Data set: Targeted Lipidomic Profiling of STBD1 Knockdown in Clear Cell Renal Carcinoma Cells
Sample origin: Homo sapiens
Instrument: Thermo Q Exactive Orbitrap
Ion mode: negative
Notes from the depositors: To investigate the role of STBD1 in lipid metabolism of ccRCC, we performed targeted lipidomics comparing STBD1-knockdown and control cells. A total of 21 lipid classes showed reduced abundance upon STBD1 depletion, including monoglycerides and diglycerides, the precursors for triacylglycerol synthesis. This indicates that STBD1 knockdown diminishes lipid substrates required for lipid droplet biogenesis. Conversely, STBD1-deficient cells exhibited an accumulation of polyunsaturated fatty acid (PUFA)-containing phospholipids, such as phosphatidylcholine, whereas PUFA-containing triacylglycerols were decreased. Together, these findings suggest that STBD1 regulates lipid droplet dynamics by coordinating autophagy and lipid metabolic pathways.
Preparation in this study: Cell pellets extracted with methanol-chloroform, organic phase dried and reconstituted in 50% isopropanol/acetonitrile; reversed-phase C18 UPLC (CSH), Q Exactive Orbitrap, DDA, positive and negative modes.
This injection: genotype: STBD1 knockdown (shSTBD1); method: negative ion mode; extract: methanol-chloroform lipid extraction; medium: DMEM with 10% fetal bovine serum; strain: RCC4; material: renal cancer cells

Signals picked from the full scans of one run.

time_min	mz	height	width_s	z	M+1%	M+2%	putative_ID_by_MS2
8.93	858.5484	2.3e5	11	1	53	33
8.93	573.5268	2.2e5	8	-	-	-
8.93	823.7168	2.1e5	8	-	-	-
8.96	740.5240	2.3e6	10	1	47	11
8.96	772.5289	2.3e6	10	1	51	31	C45H76NO7P [M-H]-
8.96	736.5504	1.6e6	10	1	40	18
8.96	814.5649	4.3e5	6	-	-	-
8.99	913.5817	1.1e6	6	1	54	16	PI 40:4, C49H87O13P [M-H]-
8.99	854.5918	9.6e5	14	1	61	19	PC 38:4, C46H84NO8P [M+HCOO]-
8.99	808.5118	2.7e5	11	1	53	-
8.99	840.5164	2.3e5	8	1	50	-
9.01	887.5658	2.3e6	8	1	58	-	PI 38:3, C47H85O13P [M-H]-
9.01	884.5638	2.5e5	13	1	39	12
9.01	598.5056	2.2e5	6	1	43	-
9.01	955.5532	2.0e5	6	1	57	-
9.04	816.5767	1.7e6	13	1	49	15	PC 35:2, C43H82NO8P [M+HCOO]-
9.04	734.5120	2.7e5	8	1	51	-
9.07	764.5238	4.3e6	7	1	45	-
9.07	832.5119	5.0e5	8	1	59	-	C44H76NNaO10P-
9.07	900.4991	1.8e5	8	1	51	-
9.09	837.5499	8.0e5	8	1	49	16	PI 34:0, C43H83O13P [M-H]-
9.09	939.5973	4.8e5	6	1	59	15	PI 42:5, C51H89O13P [M-H]-
9.09	875.5666	2.7e5	8	1	50	13	PI 37:2, C46H85O13P [M-H]-
9.12	812.5812	9.3e5	11	1	49	-	C44H82NO7P [M+HCOO]-
9.12	758.5793	5.6e5	8	1	46	14	C42H80NO10-
9.15	709.5521	3.0e6	8	1	41	11
9.15	777.5403	4.0e5	7	1	31	-
9.15	786.5662	1.9e5	13	-	-	-
9.18	762.5656	1.2e6	20	1	40	10	C41H81NO9P-
9.18	838.5969	7.0e5	13	1	50	12	C46H84NO7P [M+HCOO]-
9.20	863.5658	1.6e7	8	1	50	15
9.20	672.4978	1.1e6	10	1	40	-
9.20	931.5532	9.1e5	10	1	51	-	C46H85NaO15P-
9.20	858.4882	4.6e5	10	1	56	16
9.20	702.5083	3.6e5	10	1	52	-
9.20	999.5401	3.1e5	8	1	51	-
9.20	842.5921	1.9e5	21	-	-	-
9.23	722.5133	1.6e7	8	1	46	12	C41H73NO7P-
9.23	790.5013	1.4e6	10	1	48	15	C42H74NNaO9P-
9.23	878.5921	6.9e5	10	1	47	-
9.26	766.5393	9.7e5	10	1	45	13
9.26	901.5814	5.1e5	8	1	58	-	PI 39:3, C48H87O13P [M-H]-
9.26	473.2828	2.2e5	13	1	45	-
9.26	752.5226	2.0e5	8	1	57	13	C42H76NO8P [M-H]-
9.28	748.5286	9.9e6	10	1	49	-	C43H75NO7P-
9.28	816.5169	1.0e6	10	1	57	15	C44H76NNaO9P-
9.28	884.5037	4.0e5	8	1	51	13
9.28	934.6477	3.4e5	7	1	53	-
9.28	751.5380	2.9e5	10	-	-	-
9.31	728.5240	9.1e5	8	1	42	12	PE 35:2, C40H76NO8P [M-H]-
9.31	577.5545	2.9e5	7	-	-	-
9.34	788.5810	9.0e5	11	1	48	12	C42H82NO7P [M+HCOO]-
9.34	775.5975	8.5e5	8	1	47	12	SM 36:1;O2, C41H83N2O6P [M+HCOO]-
9.34	774.5443	8.4e5	10	-	-	-
9.34	880.6071	8.0e5	10	1	57	15	PC 40:5, C48H86NO8P [M+HCOO]-
9.36	889.5814	1.8e6	10	1	54	17
9.36	846.5479	8.8e5	6	1	51	-
9.36	914.5356	3.2e5	6	-	-	-
9.39	778.5606	7.9e6	8	1	46	13
9.42	724.5288	2.4e6	8	1	45	10	C41H76NO7P [M-H]-
9.42	906.6233	5.5e5	8	1	52	15	PC 42:6, C50H88NO8P [M+HCOO]-
9.42	940.5508	4.2e5	24	1	58	19
9.42	1538.1374	2.0e5	7	1	82	48
9.45	872.5636	2.3e6	15	1	49	18
9.45	750.5434	2.0e6	8	1	44	11	PE O-38:5, C43H78NO7P [M-H]-
9.45	698.5130	1.5e6	10	1	42	-	C39H74NO7P [M-H]-
9.45	803.5707	2.7e5	16	-	-	-
9.48	804.5764	5.9e7	10	1	47	12
9.48	788.5451	9.1e6	11	1	45	49
9.48	1564.1529	1.4e6	10	1	97	50
9.48	744.5550	7.6e5	10	1	49	-
9.48	794.5470	6.0e5	13	1	39	37
9.48	760.5283	3.2e5	8	1	55	-	C44H76NO7P [M-H]-
9.48	1548.1210	3.1e5	10	1	85	83
9.48	814.5603	2.9e5	27	1	59	52	PS 38:2, C44H82NO10P [M-H]-
9.48	1632.1394	2.3e5	10	1	122	62
9.50	775.5494	1.5e6	11	1	55	16	PG 36:1, C42H81O10P [M-H]-
9.53	1590.1682	6.0e5	11	1	88	47
9.56	582.5106	2.8e7	6	1	40	8	C35H68NO5-
9.56	572.4818	2.5e6	6	1	38	27
9.56	854.5918	1.2e6	10	1	46	-	PC 38:4, C46H84NO8P [M+HCOO]-
9.56	536.5047	8.1e5	6	1	33	-
9.56	599.5012	4.7e5	6	1	30	-
9.56	650.4981	3.1e5	8	-	-	-
9.56	770.5708	2.7e5	13	-	-	-
9.56	621.5212	2.7e5	6	1	41	-
9.56	771.5737	2.5e5	8	-	-	-
9.56	681.4276	2.4e5	8	1	64	-
9.56	830.6748	2.1e5	10	-	-	-
9.58	830.5922	2.5e7	13	1	50	15	PC 36:2, C44H84NO8P [M+HCOO]-
9.58	880.6077	5.8e5	11	1	59	-	PC 40:5, C48H86NO8P [M+HCOO]-
9.58	838.6222	3.6e5	8	1	64	-
9.58	820.5631	3.3e5	15	1	57	37
9.58	1616.1848	2.5e5	10	1	102	48
9.61	748.5288	6.4e6	8	1	45	-	C43H75NO7P-
9.61	898.5794	1.5e6	16	1	51	16
9.61	889.5833	1.0e6	8	1	52	15	PI 38:2, C47H87O13P [M-H]-
9.61	774.5446	6.4e5	8	-	-	-
9.61	814.5976	4.2e5	13	1	56	10
9.61	802.5608	3.1e5	15	-	-	-	PC 34:2, C42H80NO8P [M+HCOO]-
9.64	816.5171	4.2e5	10	1	50	-
9.64	966.5664	3.7e5	15	1	65	21
9.64	700.5289	2.5e5	8	1	35	-
9.64	776.5826	2.1e5	11	-	-	-
9.66	617.5827	8.1e5	7	1	35	-
9.66	690.5082	5.9e5	8	1	40	9	PE 32:0, C37H74NO8P [M-H]-
9.69	877.5818	2.5e5	11	1	60	19	PI 37:1, C46H87O13P [M-H]-
9.72	772.5948	2.9e6	6	1	43	11	C43H82NO10-
9.72	608.5265	6.8e5	8	1	45	-
9.72	762.5678	6.1e5	8	1	42	37
9.72	818.5688	3.6e5	8	1	53	-	PE 42:6, C47H82NO8P [M-H]-
9.72	840.5812	2.5e5	6	1	50	-
9.72	598.4976	2.3e5	8	-	-	-
9.74	724.5291	1.9e6	10	1	50	13
9.74	792.5790	2.8e5	8	-	-	-
9.74	792.5190	2.1e5	8	1	53	-
9.77	716.5239	1.4e7	8	1	42	11
9.77	784.5115	1.2e6	10	1	44	12
9.77	915.5980	4.6e5	8	1	56	-	PI 40:3, C49H89O13P [M-H]-
9.77	777.6138	3.4e5	8	1	39	12	SM 36:0;O2, C41H85N2O6P [M+HCOO]-
9.77	852.4984	3.4e5	8	1	46	-
9.77	1502.1171	1.8e5	13	1	85	39
9.80	1464.8947	1.3e6	6	1	84	40
9.80	736.5290	5.7e5	8	1	44	-
9.80	686.5132	3.8e5	8	1	39	-	C38H74NO7P [M-H]-
9.82	766.5394	1.1e7	8	1	48	13
9.82	834.5275	8.3e5	8	1	51	-
9.82	762.5422	2.7e5	6	1	45	-
9.85	1438.8798	3.6e5	6	1	86	33
9.85	1510.0811	3.1e5	8	1	102	31
9.88	742.5399	2.7e7	10	1	45	12
9.88	810.5273	2.4e6	11	1	48	13
9.88	792.5543	2.3e6	8	1	49	14	PE 40:5, C45H80NO8P [M-H]-
9.88	1486.0847	3.3e5	8	1	87	50
9.88	860.5415	2.3e5	8	1	44	-
9.91	1261.8150	1.4e6	7	1	74	31
9.91	878.5146	6.4e5	15	1	48	14
9.91	800.4985	2.0e5	13	1	61	44
9.91	1329.8031	1.8e5	7	-	-	-
9.93	946.5020	2.3e5	15	1	52	17
9.93	903.5974	2.3e5	8	1	63	-	PI 39:2, C48H89O13P [M-H]-
9.96	1235.7992	4.9e5	6	1	67	32
9.99	584.5264	1.1e7	7	1	40	8
9.99	574.4976	3.9e6	8	1	39	29
9.99	601.5167	1.2e6	8	1	41	8
9.99	762.5671	8.2e5	11	1	47	-	C41H81NO9P-
9.99	698.5036	6.8e5	8	1	50	17
9.99	652.5138	4.0e5	8	1	52	-
9.99	864.6125	3.4e5	13	1	47	-
9.99	538.5206	2.7e5	8	1	41	-
9.99	618.4471	2.3e5	8	1	34	104
9.99	623.5370	2.3e5	8	-	-	-
9.99	792.5794	2.0e5	8	1	37	-	PC 33:0, C41H82NO8P [M+HCOO]-
9.99	829.7635	2.0e5	8	1	74	14
10.01	1465.8965	2.1e5	8	1	57	-
10.04	774.5449	8.0e6	8	1	50	-	C45H77NO7P-
10.04	842.5322	1.0e6	8	1	52	-
10.04	856.6076	9.9e5	15	1	51	14	PC 38:3, C46H86NO8P [M+HCOO]-
10.04	910.5198	3.9e5	8	1	48	-
10.07	788.5819	1.2e6	14	1	49	-
10.07	776.7367	5.2e5	10	1	52	14
10.07	766.7079	3.6e5	11	1	54	42
10.07	890.7139	2.1e5	10	1	62	-
10.09	818.5928	2.0e6	14	1	51	15
10.09	724.5293	7.5e5	10	1	50	-
10.09	886.5802	3.0e5	14	1	50	28
10.12	844.6079	1.2e6	11	1	47	14	PC 37:2, C45H86NO8P [M+HCOO]-
10.12	774.6090	1.1e6	8	1	45	13	C43H84NO10-
10.12	814.5970	3.4e5	21	1	50	-	C44H84NO7P [M+HCOO]-
10.15	764.5817	3.3e6	13	1	44	12
10.15	596.5266	8.6e5	8	1	39	-	C36H70NO5-
10.15	832.5681	4.2e5	11	1	54	22
10.15	586.4978	3.4e5	8	1	40	29
10.15	1466.9104	3.0e5	6	1	85	35
10.17	891.5974	1.2e6	8	1	53	15
10.17	865.5809	1.8e5	8	1	53	14	PI 36:0, C45H87O13P [M-H]-
10.20	584.5265	5.6e5	6	1	43	-
10.20	574.4978	1.9e5	6	1	43	36
10.23	844.5477	4.3e5	10	1	54	-
10.23	1263.8305	2.9e5	8	1	63	31
10.25	790.5973	6.3e6	15	1	48	13
10.25	858.5842	8.9e5	13	1	49	14
10.25	926.5719	3.3e5	11	1	53	19
10.25	802.5769	3.1e5	10	1	50	-	C47H82NO7P [M-H]-
10.25	780.5691	1.9e5	13	1	57	40
10.28	674.5133	5.3e5	8	1	46	-	C37H74NO7P [M-H]-
10.31	768.5551	2.2e6	8	1	46	12	C43H80NO8P [M-H]-
10.31	816.6131	1.2e6	21	1	53	10	C44H86NO7P [M+HCOO]-
10.31	840.6128	4.5e5	13	1	53	17	C46H86NO7P [M+HCOO]-
10.31	836.5426	2.7e5	8	1	54	-
10.34	866.6283	2.6e5	26	-	-	-	C48H88NO7P [M+HCOO]-
10.34	798.5298	2.1e5	8	1	53	-
10.34	904.4907	2.0e5	12	1	39	-
10.36	700.5290	1.9e7	8	1	44	-	C39H75NO7P-
10.36	730.5398	1.9e6	8	1	45	10
10.36	768.5167	1.8e6	10	1	41	-	C40H76NNaO9P-
10.36	1121.8872	5.8e5	8	1	77	36
10.36	836.5038	5.2e5	12	1	48	-
10.36	758.4878	1.8e5	10	1	51	33
10.39	750.5446	1.2e7	10	1	49	13	C43H77NO7P-
10.39	818.5327	1.2e6	10	1	42	-
10.39	756.5553	6.9e5	10	1	50	16
10.39	886.5196	3.7e5	10	1	40	-
10.39	473.2829	2.0e5	24	1	32	-
10.39	1452.0789	1.9e5	6	1	86	45
10.42	776.5603	4.2e6	8	1	51	18	C45H79NO7P-
10.42	726.5448	3.6e6	11	1	45	-	C41H78NO7P [M-H]-
10.42	917.6130	3.9e5	11	1	56	19	PI 40:2, C49H91O13P [M-H]-
10.44	844.5476	4.6e5	8	1	55	-
10.44	794.5324	4.5e5	10	1	42	-	C42H78NNaO9P-
10.44	676.5290	3.3e5	8	1	43	8
10.50	908.6393	2.6e5	11	1	57	13	PC 42:5, C50H90NO8P [M+HCOO]-
10.53	770.5317	3.8e5	10	1	47	11
10.55	806.5923	3.3e6	11	1	46	13
10.55	702.5443	3.0e6	11	1	41	9	C39H77NO7P-
10.55	874.5793	4.8e5	10	1	48	14
10.58	752.5602	2.5e6	8	1	47	11
10.58	728.5592	7.3e5	11	1	42	-
10.58	816.5764	6.7e5	13	1	48	-	PS 38:1, C44H84NO10P [M-H]-
10.58	842.5917	3.6e5	18	1	50	-	PS 40:2, C46H86NO10P [M-H]-
10.58	820.5480	3.3e5	8	1	43	-
10.58	598.5423	2.1e5	7	1	36	-
10.61	778.5753	1.3e6	8	1	51	14	C45H81NO7P-
10.63	832.6083	1.9e7	13	1	50	14
10.63	794.5714	4.7e5	10	1	50	8	PE 40:4, C45H82NO8P [M-H]-
10.63	855.6600	3.8e5	11	1	48	15	SM 42:3;O2, C47H91N2O6P [M+HCOO]-
10.66	858.6234	3.4e6	13	1	53	16	PC 38:2, C46H88NO8P [M+HCOO]-
10.66	900.5954	2.3e6	15	1	49	17
10.66	768.5553	7.7e5	8	1	45	-	C43H80NO8P [M-H]-
10.66	822.5798	3.9e5	15	1	52	42
10.66	1620.2153	2.2e5	10	1	113	50
10.69	968.5824	6.8e5	16	1	49	18
10.69	926.6113	3.9e5	18	1	52	19
10.69	890.5667	2.4e5	16	1	48	32
10.74	820.5866	5.6e5	8	1	51	-	PE 42:5, C47H84NO8P [M-H]-
10.74	1036.5697	2.4e5	18	1	60	-
10.77	610.5421	4.1e6	6	1	40	9	C37H72NO5-
10.77	600.5135	1.5e6	6	1	40	30
10.77	627.5323	3.6e5	6	1	38	-
10.77	802.5750	3.4e5	10	1	59	-
10.82	718.5398	1.0e6	8	1	44	10	PE 34:0, C39H78NO8P [M-H]-
10.82	804.6136	2.0e5	13	1	48	-
10.85	826.6425	6.1e5	6	1	53	14	C47H88NO10-
10.88	1466.9103	1.9e6	6	1	84	38
10.88	752.5602	1.7e6	10	1	47	-	C43H79NO7P-
10.88	800.6265	1.4e6	6	1	49	13	C45H86NO10-
10.88	791.6017	4.6e5	8	1	80	27
10.88	817.6165	4.3e5	8	1	49	18
10.93	744.5557	3.2e7	8	1	45	12
10.93	812.5431	3.4e6	10	1	47	15
10.93	770.5710	2.5e6	10	1	46	13
10.93	880.5307	9.2e5	13	1	54	14
10.93	1490.1167	4.5e5	8	1	93	44
10.93	802.5149	3.4e5	13	1	48	39
10.93	1512.0995	2.7e5	8	1	91	46
10.93	838.5585	2.7e5	18	1	55	17	C44H82NNaO10P-
10.93	874.5139	2.2e5	8	1	38	-
10.93	636.5574	1.8e5	6	1	37	-
10.96	714.5450	7.5e5	10	1	48	-	C40H78NO7P [M-H]-
10.96	948.5176	3.4e5	15	1	62	18
10.98	1263.8311	1.9e6	7	1	77	30
10.98	852.6580	1.0e6	8	1	53	17	C49H90NO10-
10.98	842.6287	6.1e5	8	1	53	38
10.98	1331.8185	3.5e5	7	1	80	30
11.04	826.6424	4.1e5	8	1	53	-	C47H88NO10-
11.09	676.5566	4.3e5	6	1	40	-
11.09	754.5749	2.3e5	15	1	45	11	C43H82NO7P [M-H]-
11.17	612.5580	1.1e6	7	1	42	9
11.17	602.5295	7.2e5	7	1	39	28
11.17	629.5484	3.0e5	7	1	45	-
11.20	1178.7790	2.2e6	8	1	70	28	C61H112NO20-
11.20	1246.7660	5.6e5	8	1	73	27
11.20	1168.7503	4.3e5	7	1	68	52
11.20	778.5759	3.5e5	20	1	49	-	C45H82NO7P [M-H]-
11.20	846.6248	2.1e5	15	1	49	15	PC 37:1, C45H88NO8P [M+HCOO]-
11.20	1314.7531	1.9e5	8	1	68	34
11.23	752.5608	5.5e5	8	1	52	-	C43H80NO7P [M-H]-
11.23	816.6133	4.5e5	15	1	47	-	C44H86NO7P [M+HCOO]-
11.23	1468.9267	2.8e5	7	1	80	40
11.26	1152.7636	6.0e5	7	1	72	25
11.26	828.6584	4.4e5	7	1	48	13
11.28	802.6426	7.1e5	8	1	49	-	C45H88NO10-
11.28	1265.8476	3.0e5	7	1	76	-
11.28	794.6188	1.9e5	16	1	26	-
11.31	804.5928	1.3e6	8	1	48	-	C47H83NO7P-
11.31	872.5792	2.7e5	8	1	54	21
11.37	792.6134	1.2e6	16	1	46	-
11.37	860.6002	2.2e5	16	1	49	16
11.39	840.6578	8.0e5	7	1	52	15	C48H90NO10-
11.39	830.6293	3.3e5	7	1	43	-
11.42	872.6837	3.5e5	7	1	51	17
11.42	1178.7787	2.8e5	8	1	70	-
11.45	818.6289	1.8e6	16	1	52	13
11.45	702.5449	6.3e5	10	1	47	11	C39H78NO7P [M-H]-
11.45	886.6164	3.2e5	16	1	55	15
11.45	758.5716	2.7e5	11	1	52	15	C42H82NO8P [M-H]-
11.45	814.6424	2.1e5	6	1	47	-	C46H88NO10-
11.48	754.5762	4.1e5	21	1	48	-	C43H82NO7P [M-H]-
11.50	728.5606	9.2e6	10	1	45	-	C41H79NO7P-
11.50	1016.7259	3.4e6	8	1	60	22	C55H102NO15-
11.50	796.5485	1.4e6	11	1	51	-
11.50	1084.7128	7.8e5	8	1	62	28
11.50	1006.6971	6.3e5	6	1	65	53
11.50	864.5353	6.1e5	11	1	44	-
11.50	806.6087	3.7e5	8	1	57	-
11.50	932.5226	3.6e5	11	1	42	-
11.50	970.7201	3.3e5	8	1	61	22
11.50	1152.7009	2.3e5	8	1	66	-
11.50	786.5195	2.1e5	11	1	45	32
11.56	990.7101	1.2e6	8	1	62	21
11.56	1058.6975	2.9e5	8	1	62	28
11.56	980.6816	2.3e5	8	1	56	46
11.61	704.5605	6.2e5	10	1	45	11
11.61	1180.7941	4.2e5	7	1	72	26	C61H114NO20-
11.61	657.5128	3.9e5	8	1	40	8
11.64	857.6761	2.8e6	11	1	55	15	SM 42:2;O2, C47H93N2O6P [M+HCOO]-
11.64	925.6638	4.7e5	11	1	55	18
11.64	870.6241	2.8e5	13	1	50	-	PS 42:2, C48H90NO10P [M-H]-
11.64	473.2830	2.5e5	21	-	-	-
11.64	993.6509	2.4e5	13	1	53	16
11.66	844.6083	7.8e5	13	1	50	15	PS 40:1, C46H88NO10P [M-H]-
11.66	1154.7788	1.8e5	8	1	73	27
11.69	730.5761	2.5e6	10	1	45	11	C41H81NO7P-
11.69	831.6609	8.1e5	11	1	50	14
11.69	798.5639	4.3e5	11	1	46	11
11.69	683.5285	3.8e5	8	1	39	11
11.69	834.6234	2.8e5	15	1	50	15	PC 36:0, C44H88NO8P [M+HCOO]-
11.69	866.5504	2.0e5	11	1	46	15
11.77	860.6395	6.2e5	16	1	53	17	PC 38:1, C46H90NO8P [M+HCOO]-
11.77	886.6552	3.3e5	19	1	57	22	PC 40:2, C48H92NO8P [M+HCOO]-
11.80	842.6733	1.9e5	8	1	56	-
11.88	1018.7416	7.4e5	6	1	56	21
11.88	654.5604	4.8e5	8	-	-	-
11.88	1086.7288	2.2e5	6	1	65	-
11.91	664.5894	8.8e5	7	1	50	-	C41H78NO5-
11.91	655.5637	4.9e5	8	-	-	-
11.91	778.5668	1.9e5	7	1	59	-
11.93	854.6734	1.9e7	6	1	55	17	C49H92NO10-
11.93	844.6444	5.0e6	6	1	57	42
11.93	922.6607	3.3e6	6	1	54	19
11.93	871.6634	1.8e6	6	1	52	15
11.93	638.5735	1.3e6	6	1	45	9
11.93	968.6502	1.2e6	6	1	65	23
11.93	990.6480	6.5e5	6	1	62	16
11.93	628.5446	6.1e5	8	1	43	32
11.93	808.6678	5.1e5	6	1	58	22
11.93	992.7262	4.2e5	6	1	53	19
11.93	912.6317	3.4e5	6	1	57	42
11.93	890.5922	3.2e5	8	1	51	-
11.93	888.5935	2.7e5	6	1	52	-
11.93	752.5506	2.4e5	6	1	58	-
11.93	893.6837	2.2e5	6	1	60	-
11.99	828.6580	9.4e6	7	1	55	15
11.99	818.6291	2.9e6	8	1	51	35
11.99	896.6451	1.7e6	7	1	48	15
11.99	798.6028	8.5e5	15	1	48	14	PE 40:2, C45H86NO8P [M-H]-
11.99	942.6349	6.1e5	7	1	59	22
11.99	964.6321	3.6e5	7	1	67	17
11.99	782.6522	2.9e5	7	-	-	-
11.99	886.6157	2.2e5	8	1	55	-
11.99	864.5765	1.8e5	7	1	49	-
12.01	690.6048	2.7e6	8	1	52	12	C43H80NO5-
12.01	680.5759	1.6e6	8	1	50	34
12.01	772.5869	1.1e6	13	1	48	14	PE 38:1, C43H84NO8P [M-H]-
12.01	707.5951	6.9e5	8	1	52	14
12.01	804.5814	6.4e5	8	1	58	20
12.01	840.5743	2.1e5	11	1	47	-
12.01	758.5928	2.0e5	8	1	49	-
12.01	866.5901	2.0e5	15	1	46	-
12.07	859.6918	8.9e5	11	1	50	16	SM 42:1;O2, C47H95N2O6P [M+HCOO]-
12.07	664.5895	8.6e5	8	1	44	11	C41H78NO5-
12.07	654.5606	5.9e5	8	-	-	-
12.07	656.5582	2.0e5	8	1	41	11
12.07	927.6793	1.9e5	11	1	55	16
12.10	1004.7266	2.3e5	8	1	63	20
12.12	833.6770	2.6e5	11	1	44	18	SM 40:0;O2, C45H93N2O6P [M+HCOO]-
12.29	666.6051	3.0e5	7	1	38	9
12.31	856.6891	5.7e6	7	1	55	17	C49H94NO10-
12.31	1180.7945	2.4e6	7	1	68	28	C61H114NO20-
12.31	846.6599	2.3e6	7	1	59	42
12.31	924.6764	1.3e6	7	1	57	15
12.31	873.6793	8.3e5	7	1	63	15
12.31	1248.7816	7.1e5	7	1	72	27
12.31	970.6659	5.2e5	7	1	72	24
12.31	640.5892	4.5e5	7	1	49	-	C39H78NO5-
12.31	1170.7657	3.8e5	7	1	61	56
12.31	630.5603	3.0e5	7	1	33	22
12.31	1316.7692	2.4e5	7	1	62	29
12.31	992.6634	2.3e5	7	1	40	19
12.31	657.5797	2.3e5	7	1	36	-
12.37	830.6738	3.7e6	7	1	48	14	C47H92NO10-
12.37	820.6450	1.5e6	7	1	54	40
12.37	898.6609	7.8e5	7	1	54	18
12.37	944.6504	3.3e5	7	1	69	21
12.37	966.6479	2.0e5	7	1	51	-
12.42	678.6053	7.1e5	8	1	43	10	C42H80NO5-
12.42	668.5767	5.8e5	8	1	44	31
12.42	695.5955	2.1e5	8	1	47	13
12.45	868.6898	4.5e5	6	1	54	17	C50H94NO10-
12.45	858.6601	2.2e5	6	-	-	-
